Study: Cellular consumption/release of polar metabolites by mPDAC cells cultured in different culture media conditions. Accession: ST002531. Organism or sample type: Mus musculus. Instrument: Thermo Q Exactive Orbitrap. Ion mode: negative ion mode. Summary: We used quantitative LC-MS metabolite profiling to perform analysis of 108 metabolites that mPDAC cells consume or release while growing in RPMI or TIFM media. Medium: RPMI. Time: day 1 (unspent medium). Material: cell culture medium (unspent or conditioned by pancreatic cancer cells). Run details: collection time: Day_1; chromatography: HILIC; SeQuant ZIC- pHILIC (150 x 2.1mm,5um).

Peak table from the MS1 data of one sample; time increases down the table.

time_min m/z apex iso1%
2.34 539.255 5.8e4 -
2.34 890.742 3.6e4 -
2.34 155.109 2.9e4 -
2.34 156.068 2.3e4 -
2.36 448.310 1.1e5 -
2.36 749.602 4.8e4 -
2.36 235.123 3.3e4 -
2.36 260.781 2.7e4 -
2.36 292.202 2.3e4 -
2.36 411.496 2.2e4 -
2.36 98.824 2.0e4 -
2.38 273.129 3.8e4 -
2.38 427.265 3.5e4 -
2.38 763.529 2.5e4 -
2.40 242.178 2.1e5 19
2.40 454.284 2.5e4 -
2.40 294.404 2.3e4 -
2.40 271.320 1.9e4 -
2.40 121.042 1.8e4 -
2.42 159.086 1.2e5 -
2.42 194.990 5.1e4 -
2.42 449.313 3.6e4 -
2.42 475.271 3.4e4 -
2.42 130.052 3.1e4 -
2.42 271.289 1.9e4 -
2.42 188.008 1.9e4 -
2.44 159.539 5.6e4 -
2.44 255.274 3.3e4 -
2.44 281.062 3.3e4 -
2.44 261.056 2.4e4 -
2.46 129.093 1.5e5 -
2.46 164.979 1.0e5 -
2.46 285.128 6.8e4 -
2.46 565.255 4.7e4 -
2.46 133.993 4.3e4 -
2.46 301.123 3.1e4 -
2.48 297.137 1.0e5 -
2.48 171.104 3.8e4 -
2.48 228.162 3.7e4 -
2.48 215.094 3.4e4 -
2.48 638.159 2.3e4 -
2.48 138.040 2.3e4 -
2.48 589.203 2.1e4 -
2.48 208.074 2.1e4 -
2.50 115.077 1.1e5 -
2.50 207.014 1.0e5 -
2.50 154.088 6.8e4 -
2.50 172.072 4.2e4 -
2.50 149.062 3.5e4 -
2.50 94.978 3.4e4 -
2.50 226.020 3.3e4 -
2.50 144.963 3.3e4 -
2.50 372.159 3.2e4 -
2.50 135.077 2.4e4 -
2.50 165.057 2.1e4 -
2.52 98.968 1.4e5 -
2.52 129.057 1.3e5 -
2.52 192.947 5.4e4 -
2.52 185.083 2.5e4 -
2.52 156.068 2.4e4 -
2.52 146.960 2.1e4 -
2.52 261.136 1.9e4 -
2.54 123.990 5.3e4 -
2.54 86.000 5.2e4 -
2.56 184.969 4.0e4 -
2.56 159.535 3.2e4 -
2.56 140.073 3.0e4 -
2.56 115.004 2.7e4 -
2.58 95.981 1.8e5 -
2.58 114.935 5.4e4 -
2.58 118.928 3.5e4 -
2.58 143.036 2.6e4 -
2.58 104.004 2.3e4 -
2.60 117.930 1.3e5 -
2.60 76.971 1.1e5 -
2.60 145.050 5.2e4 -
2.60 112.986 4.0e4 -
2.60 201.115 2.8e4 -
2.60 81.046 2.5e4 -
2.60 138.057 2.0e4 -
2.62 122.968 8.0e4 -
2.62 188.941 7.4e4 -
2.62 210.933 5.4e4 -
2.62 411.093 4.3e4 -
2.62 199.009 3.6e4 -
2.62 78.919 3.1e4 -
2.62 115.004 3.0e4 -
2.62 206.952 2.6e4 -
2.62 132.869 1.8e4 -
2.64 173.959 1.1e5 18
2.64 154.949 9.2e4 -
2.64 213.965 6.5e4 -
2.64 184.063 3.5e4 -
2.64 239.999 2.9e4 -
2.64 117.066 2.2e4 -
2.64 341.009 1.8e4 -
2.66 164.037 2.5e4 -
2.66 155.072 1.9e4 -
2.66 117.057 1.8e4 -
2.68 232.926 9.4e4 -
2.68 135.046 6.3e4 -
2.68 203.004 4.4e4 -
2.68 147.031 2.4e4 -
2.68 134.974 2.4e4 -
2.68 172.099 1.8e4 -
2.70 118.905 3.9e4 -
2.70 146.989 3.0e4 -
2.70 337.901 2.7e4 -
2.70 192.068 2.6e4 -
2.70 233.926 2.2e4 -
2.70 201.078 2.0e4 -
2.70 343.066 1.8e4 -
2.72 179.013 4.7e4 -
2.72 187.063 2.5e4 -
2.72 182.962 2.4e4 -
2.72 171.013 2.3e4 -
2.74 208.936 1.2e5 -
2.74 638.165 2.9e4 -
2.74 194.941 2.7e4 -
2.74 116.908 2.6e4 -
2.74 136.045 2.1e4 -
2.74 242.009 1.9e4 -
2.76 235.955 1.3e5 -
2.76 164.048 5.1e4 -
2.76 115.004 3.2e4 -
2.78 174.956 7.0e4 -
2.78 91.023 6.1e4 -
2.78 668.735 2.2e4 -
2.78 373.068 2.1e4 -
2.78 865.164 1.8e4 -
2.80 196.912 3.8e4 -
2.80 162.961 3.2e4 -
2.80 90.972 2.1e4 -
2.84 545.028 5.8e4 39
2.84 85.013 3.5e4 -
2.84 307.121 3.0e4 -
2.84 313.933 2.4e4 -
2.84 338.898 1.8e4 -
2.86 159.539 3.4e4 -
2.88 96.978 1.2e5 -
2.88 414.879 3.1e4 -
2.88 424.051 2.7e4 -
2.88 499.153 2.2e4 -
2.88 194.898 2.2e4 -
2.88 170.084 2.0e4 -
2.88 113.025 2.0e4 -
2.88 104.004 1.9e4 -
2.90 638.143 2.6e4 -
2.90 294.906 2.3e4 -
2.90 158.083 2.0e4 -
2.92 196.905 1.1e5 -
2.92 139.065 6.1e4 -
2.92 373.058 2.6e4 -
2.92 424.060 2.5e4 -
2.92 340.995 1.8e4 -
2.94 273.885 1.3e5 -
2.94 336.901 1.0e5 -
2.94 94.984 3.6e4 -
2.94 178.052 3.5e4 -
2.94 127.949 2.1e4 -
2.96 350.863 8.6e4 25
2.96 310.904 3.6e4 -
2.96 398.876 2.3e4 -
2.96 236.955 2.3e4 -
2.96 137.968 2.0e4 -
2.96 463.952 2.0e4 -
2.98 254.884 5.5e4 -
2.98 252.886 5.2e4 -
3.00 358.883 2.6e4 -
3.02 274.882 5.2e4 -
3.02 194.057 2.5e4 -
3.04 76.971 1.2e5 -
3.04 335.905 2.6e4 -
3.04 176.896 1.9e4 -
3.06 115.005 3.5e4 -
3.06 93.010 2.5e4 -
3.06 137.037 2.2e4 -
3.06 115.077 1.8e4 -
3.08 104.004 2.5e4 -
3.08 140.979 1.8e4 -
3.10 199.002 2.9e4 -
3.10 116.026 2.1e4 -
3.10 783.685 2.1e4 -
3.10 553.814 2.0e4 -
3.10 95.986 1.8e4 -
3.12 85.005 2.1e4 -
3.12 662.405 1.9e4 -
3.12 374.248 1.9e4 -
3.12 365.249 1.9e4 -
3.14 257.927 1.8e4 -
3.16 159.539 3.3e4 -
3.18 184.969 3.8e4 -
3.18 423.941 1.8e4 -
3.20 75.007 1.3e5 -
3.20 76.971 1.1e5 -
3.20 197.105 1.0e5 -
3.22 188.988 6.0e4 -
3.24 335.059 1.9e4 -
3.24 331.002 1.9e4 -
3.24 499.153 1.8e4 -
3.26 159.542 3.2e4 -
3.28 137.992 2.4e4 -
3.28 302.930 2.0e4 -
3.30 440.876 1.8e4 -
3.32 155.007 2.3e4 -
3.32 379.912 1.9e4 -
3.34 133.925 2.9e4 -
3.34 199.009 2.2e4 -
3.34 261.040 2.0e4 -
3.36 220.938 3.4e4 -
3.36 159.542 3.4e4 -
3.36 145.063 2.0e4 -
3.36 350.363 1.9e4 -
3.38 336.330 3.3e4 -
3.38 115.922 3.1e4 -
3.38 93.010 2.4e4 -
3.38 523.381 1.8e4 -
3.40 75.016 6.6e4 -
3.40 75.003 5.8e4 -
3.40 380.908 2.7e4 -
3.40 145.985 2.2e4 -
3.42 143.109 1.3e5 11
3.42 392.292 3.7e4 -
3.42 540.835 1.8e4 -
3.44 154.089 1.2e5 -
3.44 94.978 3.5e4 -
3.44 165.042 2.7e4 -
3.44 248.082 2.3e4 -
3.44 239.061 2.3e4 -
3.46 163.114 1.4e5 20
3.46 164.985 4.4e4 -
3.46 129.093 2.4e4 -
3.46 152.073 2.1e4 -
3.48 115.077 1.1e5 -
3.48 91.023 4.8e4 -
3.48 149.996 4.2e4 -
3.48 260.131 2.4e4 -
3.50 285.128 4.3e4 -
3.50 90.010 3.0e4 -
3.50 149.062 2.8e4 -
3.50 199.099 2.1e4 -
3.50 221.156 2.0e4 -
3.52 307.121 1.8e5 -
3.52 164.048 1.6e5 20
3.52 192.068 7.0e4 -
3.52 101.062 5.5e4 -
3.52 172.099 5.3e4 -
3.52 372.159 4.5e4 -
3.52 171.068 4.3e4 -
3.52 393.044 3.2e4 -
3.52 157.088 3.0e4 -
3.52 137.968 2.6e4 -
3.52 407.283 2.5e4 -
3.52 185.083 2.4e4 -
3.52 206.084 1.9e4 -
3.52 211.099 1.8e4 -
3.52 138.062 1.8e4 -
3.54 545.028 1.3e5 26
3.54 158.083 1.1e5 -
3.54 162.904 8.9e4 -
3.54 164.901 6.0e4 -
3.54 133.088 3.9e4 -
3.54 123.057 3.8e4 -
3.54 94.984 3.4e4 -
3.54 178.967 3.3e4 -
3.54 129.077 2.8e4 -
3.54 209.047 2.8e4 -
3.54 215.116 2.7e4 -
3.54 157.052 2.7e4 -
3.54 668.085 2.3e4 -
3.54 149.002 2.2e4 -
3.56 180.070 4.8e4 -
3.56 150.067 2.6e4 -
3.56 187.063 2.4e4 -
3.56 138.020 1.9e4 -
3.58 137.992 2.6e4 -
3.58 143.072 2.5e4 -
3.58 142.959 2.2e4 -
3.58 173.047 1.8e4 -
3.60 167.853 4.1e4 -
3.60 134.866 2.6e4 -
3.60 144.047 2.0e4 -
3.62 188.037 8.6e4 -
3.62 553.872 2.4e4 -
3.62 168.051 2.2e4 -
3.62 99.926 1.9e4 -
3.62 75.017 1.9e4 -
3.62 310.904 1.8e4 -
3.62 368.024 1.8e4 -
3.64 107.935 1.6e5 -
3.64 114.937 1.3e5 -
3.64 214.834 1.0e5 -
3.64 205.834 9.0e4 -
3.64 116.935 7.1e4 -
3.64 198.867 5.6e4 -
3.64 207.832 3.9e4 -
3.64 293.109 2.9e4 -
3.64 662.406 1.9e4 -
3.66 212.836 1.1e5 -
3.66 127.898 1.0e5 -
3.66 203.836 8.3e4 -
3.66 130.932 7.6e4 -
3.66 440.876 1.9e4 -
3.68 125.901 1.3e5 -
3.68 195.062 6.3e4 -
3.68 216.832 4.6e4 -
3.68 132.869 4.3e4 -
3.68 132.930 3.7e4 -
3.68 144.917 3.1e4 -
3.68 353.070 2.3e4 -
3.68 154.944 1.9e4 -
3.68 146.927 1.8e4 -
3.70 375.034 1.1e5 -
3.70 169.851 7.2e4 -
3.70 353.074 3.5e4 -
3.70 114.903 2.8e4 -
3.70 523.371 2.0e4 -
3.72 176.022 1.1e5 27
3.72 76.971 1.1e5 -
3.72 159.544 3.2e4 -
3.72 415.027 2.7e4 -
3.72 335.027 1.8e4 -
3.74 242.015 7.7e4 -
3.74 604.996 5.1e4 38
3.74 187.907 3.9e4 -
3.74 865.179 2.2e4 -
3.76 206.050 4.2e4 -
3.76 729.095 3.3e4 -
3.76 229.041 3.2e4 -
3.76 94.978 3.1e4 -
3.76 376.037 2.6e4 -
3.76 613.734 2.2e4 -
3.76 104.004 2.1e4 -
3.80 141.925 3.2e4 -
3.80 352.044 2.5e4 -
3.82 101.025 4.0e4 -
3.82 326.190 2.0e4 -
3.82 300.955 1.9e4 -
3.82 376.937 1.9e4 -
3.82 350.358 1.8e4 -
3.85 298.959 1.4e5 -
3.85 126.988 3.2e4 -
3.85 299.958 2.3e4 -
3.89 167.059 2.6e4 -
3.91 420.858 2.7e4 -
3.93 159.541 3.5e4 -
3.93 117.057 3.2e4 -
3.93 205.093 2.6e4 -
3.93 299.916 2.5e4 -
3.95 139.077 4.5e4 -
3.97 166.959 6.6e4 -
3.97 357.034 4.6e4 -
3.99 76.971 1.1e5 -
3.99 147.031 5.5e4 -
3.99 379.146 3.3e4 -
4.01 159.067 4.6e4 -
4.01 141.925 3.4e4 -
4.01 94.985 3.4e4 -
4.03 523.383 1.9e4 -
4.03 376.894 1.9e4 -
4.03 463.902 1.8e4 -
4.03 159.483 1.8e4 -
4.05 87.046 3.0e4 -
4.05 128.998 2.9e4 -
4.07 350.020 7.0e4 23
4.07 138.068 4.8e4 -
4.07 150.057 4.4e4 -
4.07 192.090 3.7e4 -
4.07 141.925 3.2e4 -
4.07 137.988 2.2e4 -
4.07 345.129 2.1e4 -
4.07 553.827 2.0e4 -
4.07 349.024 1.8e4 -
4.09 368.031 3.3e4 -
4.09 116.960 2.5e4 -
4.11 255.091 3.2e4 -
4.11 257.927 2.4e4 -
4.11 150.088 2.1e4 -
4.13 116.026 2.1e4 -
4.13 446.009 2.0e4 -
4.13 113.025 1.8e4 -
4.15 865.186 1.9e4 -
4.17 80.012 9.5e4 -
4.17 138.989 7.5e4 -
4.17 115.004 3.7e4 -
4.17 144.068 2.2e4 -
4.17 133.043 2.1e4 -
4.17 360.891 1.8e4 -
4.19 159.546 3.6e4 -
4.19 193.102 2.6e4 -
4.19 119.977 2.4e4 -
4.19 294.403 1.8e4 -
4.21 145.052 2.1e4 -
4.23 76.971 1.3e5 -
4.23 133.993 1.2e5 -
4.23 163.091 3.1e4 -
4.23 176.896 1.8e4 -
4.25 376.894 1.8e4 -
4.27 175.026 3.5e4 -
4.29 141.925 4.0e4 -
